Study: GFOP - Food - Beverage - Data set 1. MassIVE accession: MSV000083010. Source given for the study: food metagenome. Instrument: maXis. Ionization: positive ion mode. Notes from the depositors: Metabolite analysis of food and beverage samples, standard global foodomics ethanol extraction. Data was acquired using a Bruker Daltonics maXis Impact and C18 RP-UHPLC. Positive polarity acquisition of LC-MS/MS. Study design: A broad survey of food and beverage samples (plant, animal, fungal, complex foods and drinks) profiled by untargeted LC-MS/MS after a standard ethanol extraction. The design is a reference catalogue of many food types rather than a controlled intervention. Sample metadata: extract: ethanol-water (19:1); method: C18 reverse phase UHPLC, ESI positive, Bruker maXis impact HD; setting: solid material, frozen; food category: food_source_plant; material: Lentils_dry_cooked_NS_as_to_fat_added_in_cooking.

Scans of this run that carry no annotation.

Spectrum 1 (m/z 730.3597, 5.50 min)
m/z 156.078 [100] 730.360 [72] 376.164 [31] 110.072 [27] 402.144 [11] 203.083 [10] 319.142 [8] 355.204 [8] 157.081 [7] 377.167 [7] 521.217 [7] 412.225 [5] 712.349 [5] 146.061 [4] 493.223 [4] 210.151 [4] 182.156 [3] 341.128 [3] 358.154 [2] 403.147 [2] 522.221 [2] 713.349 [2] 464.196 [2] 356.208 [2] 136.077 [2] 413.230 [2] 702.367 [2] 578.240 [2]

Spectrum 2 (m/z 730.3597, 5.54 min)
m/z 156.078 [100] 730.360 [66] 376.164 [31] 110.072 [28] 203.083 [16] 402.144 [11] 319.143 [10] 147.078 [7] 146.060 [6] 157.080 [6] 521.219 [6] 412.226 [6] 493.227 [5] 355.205 [5] 210.149 [5] 377.168 [4] 712.349 [4] 293.133 [4] 182.156 [4] 358.155 [3] 136.079 [3] 464.196 [3] 713.349 [3] 356.206 [3] 338.152 [3] 613.269 [3] 120.082 [3] 130.050 [2]

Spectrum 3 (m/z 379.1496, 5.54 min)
m/z 248.101 [100] 377.153 [77] 320.131 [69] 281.118 [64] 292.117 [57] 209.096 [43] 278.120 [39] 357.154 [39] 224.103 [34] 131.049 [29] 107.050 [27] 293.119 [23] 263.105 [22] 115.055 [21] 350.141 [21] 179.087 [21] 195.080 [21] 242.109 [21] 321.118 [20] 306.115 [20] 360.128 [20] 206.046 [20] 174.093 [19] 189.080 [19] 332.132 [18] 207.084 [17] 175.051 [15] 359.144 [15]

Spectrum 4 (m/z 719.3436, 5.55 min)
m/z 147.077 [100] 203.083 [59] 146.061 [52] 130.051 [42] 293.130 [23] 410.210 [22] 208.135 [21] 180.140 [20] 310.143 [18] 353.188 [15] 338.152 [14] 219.078 [14] 236.109 [13] 136.076 [12] 281.130 [10] 719.343 [10] 366.147 [10] 264.103 [10] 193.099 [9] 573.274 [9] 321.126 [8] 148.080 [7] 204.086 [7] 175.088 [6] 367.160 [6] 411.212 [6] 118.066 [6] 545.280 [5]

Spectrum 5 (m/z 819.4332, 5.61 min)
m/z 819.433 [100] 425.205 [34] 570.259 [26] 146.060 [21] 129.104 [10] 222.187 [10] 274.157 [10] 571.264 [10] 290.152 [9] 395.234 [9] 451.185 [9] 426.210 [7] 250.182 [6] 245.130 [4] 297.109 [4] 396.237 [4] 155.080 [3] 437.220 [3] 275.159 [3] 292.166 [3] 525.238 [3] 136.076 [3] 686.395 [3] 816.426 [3] 572.260 [2] 84.081 [2] 147.065 [2] 223.190 [2]

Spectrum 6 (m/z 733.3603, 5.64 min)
m/z 147.077 [100] 203.083 [62] 146.061 [53] 130.051 [35] 310.143 [26] 222.151 [21] 424.227 [20] 194.156 [20] 366.148 [18] 293.129 [18] 733.359 [14] 512.217 [14] 367.203 [12] 367.160 [11] 219.078 [9] 321.125 [9] 338.153 [9] 204.087 [8] 587.290 [8] 236.109 [8] 264.102 [8] 136.076 [7] 193.098 [6] 148.079 [6] 281.130 [6] 393.145 [5] 730.393 [5] 425.229 [5]

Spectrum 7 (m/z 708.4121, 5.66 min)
m/z 708.412 [100] 705.409 [15] 466.212 [12] 146.061 [7] 706.412 [5] 310.179 [4] 438.216 [4] 467.214 [3] 456.235 [3] 311.182 [3] 198.187 [3] 321.158 [3] 455.232 [2] 449.185 [2] 285.136 [2] 336.157 [2] 483.237 [2] 421.191 [2] 226.181 [2] 222.187 [1] 396.239 [1] 147.065 [1] 337.161 [1] 72.082 [1] 245.130 [1] 439.218 [1] 305.116 [1] 424.189 [1]

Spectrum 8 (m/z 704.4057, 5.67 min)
m/z 704.406 [100] 310.178 [44] 455.232 [36] 146.061 [28] 336.158 [18] 222.187 [13] 395.236 [12] 456.236 [10] 466.212 [9] 129.103 [9] 274.157 [8] 311.181 [8] 290.152 [7] 410.210 [7] 250.182 [6] 245.130 [6] 702.391 [5] 293.152 [5] 438.212 [4] 337.161 [4] 396.240 [3] 228.104 [3] 147.064 [3] 273.125 [3] 84.082 [3] 427.238 [2] 155.083 [2] 398.211 [2]

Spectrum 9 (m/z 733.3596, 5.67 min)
m/z 147.077 [100] 203.083 [57] 146.061 [55] 130.051 [29] 310.143 [22] 222.150 [22] 194.156 [20] 293.129 [19] 424.226 [17] 366.147 [13] 512.220 [12] 367.202 [11] 730.399 [11] 733.357 [10] 338.152 [10] 136.077 [10] 236.109 [10] 219.076 [10] 367.163 [9] 118.066 [8] 321.126 [8] 264.102 [8] 204.087 [7] 193.098 [7] 281.131 [6] 148.081 [6] 217.099 [5] 455.195 [5]

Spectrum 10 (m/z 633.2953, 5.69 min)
m/z 492.215 [100] 432.194 [54] 491.208 [39] 493.219 [32] 433.199 [23] 460.189 [18] 459.181 [15] 458.174 [10] 446.211 [8] 573.271 [8] 631.279 [7] 461.194 [6] 490.199 [6] 601.272 [5] 494.224 [5] 434.205 [5] 447.218 [5] 428.198 [3] 429.206 [3] 599.251 [3] 418.178 [3] 431.190 [3] 386.189 [3] 323.106 [3] 323.142 [3] 474.203 [3] 633.290 [3] 574.280 [3]

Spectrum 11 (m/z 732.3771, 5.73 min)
m/z 466.211 [100] 146.061 [35] 222.187 [31] 467.214 [29] 438.216 [27] 321.158 [21] 730.396 [20] 285.137 [19] 449.185 [17] 483.238 [14] 421.189 [12] 250.181 [12] 715.385 [11] 156.078 [9] 305.115 [9] 704.418 [8] 424.190 [8] 279.136 [8] 687.389 [8] 439.220 [7] 690.392 [6] 716.389 [6] 395.236 [6] 569.348 [5]

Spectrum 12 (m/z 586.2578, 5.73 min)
m/z 426.202 [100] 561.274 [48] 325.193 [40] 146.061 [23] 427.204 [17] 203.081 [13] 481.086 [13] 327.133 [12] 571.255 [12] 558.029 [11] 351.175 [10] 303.120 [9] 326.196 [9] 562.260 [9] 179.129 [9] 441.184 [9] 279.037 [8] 517.281 [8] 402.170 [8] 442.179 [7] 384.155 [7] 425.226 [7] 177.056 [7] 406.142 [7] 551.788 [7] 184.074 [6] 586.256 [6]

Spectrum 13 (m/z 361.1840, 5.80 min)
m/z 203.082 [100] 130.051 [91] 146.061 [90] 136.076 [81] 182.155 [75] 236.108 [51] 224.109 [37] 84.045 [36] 120.081 [36] 175.087 [33] 118.066 [31] 135.117 [29] 132.082 [25] 219.078 [24] 253.135 [22] 210.150 [21] 147.078 [20] 293.130 [18] 355.204 [18] 153.128 [18] 260.104 [14] 119.073 [14] 281.131 [14] 186.056 [12] 176.095 [12] 193.098 [12] 204.089 [12] 237.112 [10]

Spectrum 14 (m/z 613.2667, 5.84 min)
m/z 613.267 [100] 450.202 [24] 585.271 [13] 349.191 [10] 586.273 [6] 611.249 [6] 146.062 [5] 451.204 [5] 180.141 [5] 337.108 [3] 350.199 [3] 375.173 [3] 408.160 [3] 365.159 [3] 203.081 [2] 282.112 [2] 208.134 [2] 587.274 [2] 448.186 [2] 327.140 [2] 610.257 [2] 595.251 [2] 261.088 [2] 420.159 [2] 426.172 [2] 265.087 [2] 567.262 [1] 583.253 [1]

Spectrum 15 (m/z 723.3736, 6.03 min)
m/z 147.077 [100] 203.083 [54] 146.061 [47] 130.050 [38] 414.242 [26] 338.150 [20] 212.165 [20] 448.704 [19] 357.218 [17] 310.142 [16] 293.130 [15] 449.205 [14] 264.102 [11] 577.305 [10] 204.087 [10] 723.374 [10] 193.099 [10] 367.163 [9] 136.076 [9] 366.147 [9] 286.146 [9] 281.130 [8] 101.072 [7] 236.108 [7] 309.125 [7] 449.706 [7] 219.077 [7] 393.144 [7]

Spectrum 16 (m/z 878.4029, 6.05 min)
m/z 308.127 [100] 309.131 [19] 326.138 [15] 327.142 [3] 310.133 [2] 593.264 [2]

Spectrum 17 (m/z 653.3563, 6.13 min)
m/z 146.060 [100] 247.109 [61] 286.145 [45] 428.184 [35] 282.113 [26] 198.187 [24] 283.127 [18] 219.115 [14] 383.161 [14] 182.081 [13] 147.064 [12] 72.082 [12] 429.189 [10] 287.148 [10] 371.235 [10] 118.066 [9] 410.174 [9] 309.110 [8] 263.104 [8] 226.180 [8] 177.055 [8] 365.145 [8] 120.082 [8] 371.162 [8] 248.114 [8] 265.086 [7] 299.141 [7] 337.158 [6]

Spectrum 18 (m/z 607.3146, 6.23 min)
m/z 146.061 [100] 282.114 [30] 203.083 [29] 236.108 [23] 265.088 [14] 196.170 [14] 293.131 [13] 224.166 [12] 118.065 [11] 147.063 [10] 120.081 [9] 339.137 [9] 384.155 [8] 283.118 [8] 369.220 [7] 327.132 [7] 217.098 [7] 219.078 [7] 324.158 [7] 175.085 [5] 204.088 [5] 264.100 [5] 182.082 [4] 200.072 [4] 223.076 [4] 237.110 [4] 366.145 [4] 607.310 [4]

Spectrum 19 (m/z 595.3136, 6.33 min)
m/z 146.060 [100] 203.082 [55] 282.114 [36] 212.166 [27] 327.136 [22] 155.144 [21] 265.088 [20] 236.109 [19] 293.130 [16] 118.066 [13] 339.135 [11] 120.081 [10] 357.218 [10] 182.083 [10] 384.158 [10] 147.064 [10] 283.116 [9] 184.171 [8] 204.087 [8] 219.078 [8] 175.087 [7] 239.104 [7] 177.103 [6] 193.098 [6] 136.076 [6] 264.103 [6] 328.140 [5] 366.146 [4]

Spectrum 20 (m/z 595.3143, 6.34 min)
m/z 146.061 [100] 203.082 [46] 282.114 [32] 236.109 [21] 212.166 [19] 327.134 [18] 265.087 [18] 155.144 [17] 293.128 [12] 120.081 [11] 339.134 [11] 118.066 [10] 147.064 [9] 219.076 [8] 182.081 [7] 357.219 [7] 384.159 [7] 184.170 [7] 136.077 [6] 193.098 [6] 366.147 [6] 204.082 [5] 177.104 [5] 283.117 [5] 223.076 [5] 175.087 [4] 328.137 [4] 310.109 [4]

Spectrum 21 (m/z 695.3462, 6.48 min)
m/z 146.061 [100] 120.081 [85] 293.130 [62] 474.204 [29] 282.114 [29] 309.125 [29] 194.155 [25] 222.149 [22] 329.153 [18] 265.134 [17] 429.182 [15] 417.182 [15] 367.202 [14] 355.131 [13] 147.064 [11] 294.133 [11] 428.185 [10] 446.213 [9] 265.087 [9] 118.066 [9] 695.345 [9] 247.109 [9] 236.107 [9] 299.139 [8] 336.158 [8] 270.114 [7] 121.084 [6] 475.207 [6]

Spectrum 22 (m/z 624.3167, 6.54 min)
m/z 622.031 [100] 312.161 [66] 227.071 [34] 313.164 [13] 540.008 [10] 112.076 [8] 228.075 [5] 199.077 [4] 169.066 [4] 558.019 [3] 477.990 [3] 197.061 [2] 475.994 [2] 314.168 [2] 393.973 [2] 161.061 [2] 455.989 [1] 164.107 [1] 415.974 [1]

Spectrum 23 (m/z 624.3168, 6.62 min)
m/z 622.030 [100] 312.160 [20] 227.071 [13] 540.006 [9] 112.076 [7] 313.164 [4] 477.990 [4] 558.018 [3] 475.994 [2] 393.971 [2] 169.066 [2] 199.075 [2] 228.075 [2] 455.988 [1] 415.974 [1] 413.977 [1] 541.011 [1] 164.108 [1]

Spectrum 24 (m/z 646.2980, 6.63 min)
m/z 334.143 [100] 337.106 [25] 335.147 [17] 338.107 [4] 326.175 [4] 336.151 [3] 177.053 [1] 312.160 [1] 352.149 [1] 333.206 [1] 165.115 [1]

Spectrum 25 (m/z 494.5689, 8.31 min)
m/z 494.566 [100] 307.107 [9] 363.177 [7] 441.219 [6]

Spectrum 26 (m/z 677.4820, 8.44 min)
m/z 677.481 [100] 184.071 [4]

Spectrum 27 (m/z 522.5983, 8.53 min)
m/z 522.599 [100] 365.107 [2]

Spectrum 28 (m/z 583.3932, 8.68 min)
m/z 583.393 [100] 558.016 [8] 527.165 [4]

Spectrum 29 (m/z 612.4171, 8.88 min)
m/z 612.412 [100] 331.212 [6] 447.294 [5] 563.371 [4]

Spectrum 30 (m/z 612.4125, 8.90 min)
m/z 612.415 [100] 389.250 [7]

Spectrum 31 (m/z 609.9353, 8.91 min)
m/z 606.898 [100] 606.404 [73] 117.092 [59] 447.282 [52] 157.100 [49] 607.394 [48]

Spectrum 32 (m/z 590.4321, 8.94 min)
m/z 533.254 [100] 534.254 [28] 460.218 [10] 461.234 [9] 587.567 [8] 588.555 [6] 447.214 [5] 534.196 [5] 535.265 [5] 565.275 [5]

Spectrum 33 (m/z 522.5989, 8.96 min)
m/z 522.599 [100] 270.316 [3]

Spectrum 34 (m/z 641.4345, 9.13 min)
m/z 641.437 [100] 641.314 [4]

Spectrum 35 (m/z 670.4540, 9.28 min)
m/z 670.456 [100] 622.033 [9] 505.328 [5] 667.409 [5]

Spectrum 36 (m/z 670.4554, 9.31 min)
m/z 670.457 [100] 622.028 [6] 389.255 [5] 563.375 [5] 117.091 [4]

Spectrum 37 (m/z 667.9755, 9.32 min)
m/z 622.031 [100] 175.136 [18] 157.104 [15] 447.292 [13]

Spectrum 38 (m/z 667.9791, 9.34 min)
m/z 622.030 [100] 505.336 [38] 337.100 [29] 665.101 [29] 527.165 [27]

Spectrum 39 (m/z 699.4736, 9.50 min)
m/z 699.478 [100] 184.074 [44] 117.091 [5] 175.133 [5] 599.509 [5] 563.376 [4] 447.296 [3] 331.211 [3] 603.532 [3] 621.409 [3] 697.539 [3]

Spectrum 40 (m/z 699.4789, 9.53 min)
m/z 699.479 [100] 184.074 [38] 603.540 [5] 447.290 [4] 563.377 [4] 505.339 [4] 599.503 [4] 697.557 [3] 117.093 [3] 313.210 [3] 186.120 [3]

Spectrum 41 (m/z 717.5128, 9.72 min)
m/z 184.075 [100] 575.505 [39] 576.505 [16] 577.521 [9] 447.297 [8] 389.252 [8] 714.480 [7] 117.090 [5] 313.202 [5] 714.981 [5] 563.381 [4] 505.335 [4] 715.496 [4] 578.514 [3] 185.078 [3] 125.001 [3] 157.104 [3] 306.279 [3] 331.214 [3] 175.138 [3] 99.082 [3] 621.415 [3] 233.178 [3] 263.237 [2] 390.253 [2] 255.161 [2] 239.238 [2] 439.371 [2]

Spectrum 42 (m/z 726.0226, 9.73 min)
m/z 184.074 [100] 339.291 [80] 589.562 [25] 117.097 [24] 389.255 [23] 361.279 [23] 411.351 [21] 186.125 [20] 447.296 [19] 337.099 [19] 679.463 [19] 505.335 [18] 392.297 [17]

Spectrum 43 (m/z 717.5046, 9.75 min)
m/z 184.074 [100] 575.505 [31] 576.509 [13] 185.078 [6] 577.522 [6] 389.247 [6] 447.296 [4] 115.077 [4] 505.339 [4] 621.417 [4] 306.279 [4] 109.099 [3] 175.134 [3] 239.238 [3] 563.381 [3] 482.365 [3] 622.412 [2] 714.485 [2] 339.290 [2] 579.535 [2] 580.542 [2] 440.378 [2]

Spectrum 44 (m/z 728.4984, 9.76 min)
m/z 728.498 [100] 184.074 [43] 337.107 [28] 339.288 [20] 117.092 [7] 340.297 [6] 447.300 [6] 563.381 [5] 307.307 [5] 265.256 [5] 185.079 [4]

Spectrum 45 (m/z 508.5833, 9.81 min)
m/z 508.584 [100] 506.567 [3]

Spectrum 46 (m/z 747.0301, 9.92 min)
m/z 184.074 [100] 605.552 [23] 606.555 [10] 185.078 [7] 603.534 [7] 602.524 [6] 743.617 [5] 604.547 [4] 744.619 [4] 175.135 [2] 265.258 [2] 744.013 [2] 679.461 [2] 563.382 [2] 607.558 [2] 737.524 [2] 115.077 [2] 389.251 [2] 339.289 [2] 505.332 [2] 308.294 [2] 447.297 [2] 621.425 [2] 341.306 [2] 117.089 [1] 95.086 [1] 125.000 [1] 743.502 [1]

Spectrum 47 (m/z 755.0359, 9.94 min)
m/z 184.074 [100] 447.294 [3] 337.273 [2] 125.001 [2] 563.379 [2] 751.517 [2] 185.075 [2] 117.091 [1] 115.074 [1] 752.008 [1] 437.364 [1] 389.254 [1] 679.450 [1] 619.578 [1] 440.384 [1] 186.126 [1] 175.130 [1]

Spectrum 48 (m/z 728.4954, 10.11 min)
m/z 728.495 [100] 339.291 [20] 184.074 [15] 589.522 [10] 704.479 [7] 411.350 [7] 417.240 [6] 591.571 [6] 184.036 [5] 685.429 [5] 87.045 [5] 392.296 [5]

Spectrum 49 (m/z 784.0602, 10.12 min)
m/z 184.074 [100] 185.077 [6] 447.295 [2] 603.536 [2] 146.982 [2] 505.335 [2] 780.548 [1] 641.578 [1] 125.000 [1] 601.510 [1] 99.081 [1] 117.093 [1]

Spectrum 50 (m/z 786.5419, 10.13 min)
m/z 184.074 [100] 786.542 [30] 185.077 [5] 605.551 [3] 606.554 [2] 603.551 [1] 186.124 [1] 604.538 [1] 679.460 [1]

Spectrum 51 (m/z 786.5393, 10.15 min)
m/z 184.074 [100] 786.542 [19] 185.078 [5] 605.552 [5] 124.999 [1] 186.074 [1] 603.538 [1] 783.615 [1]
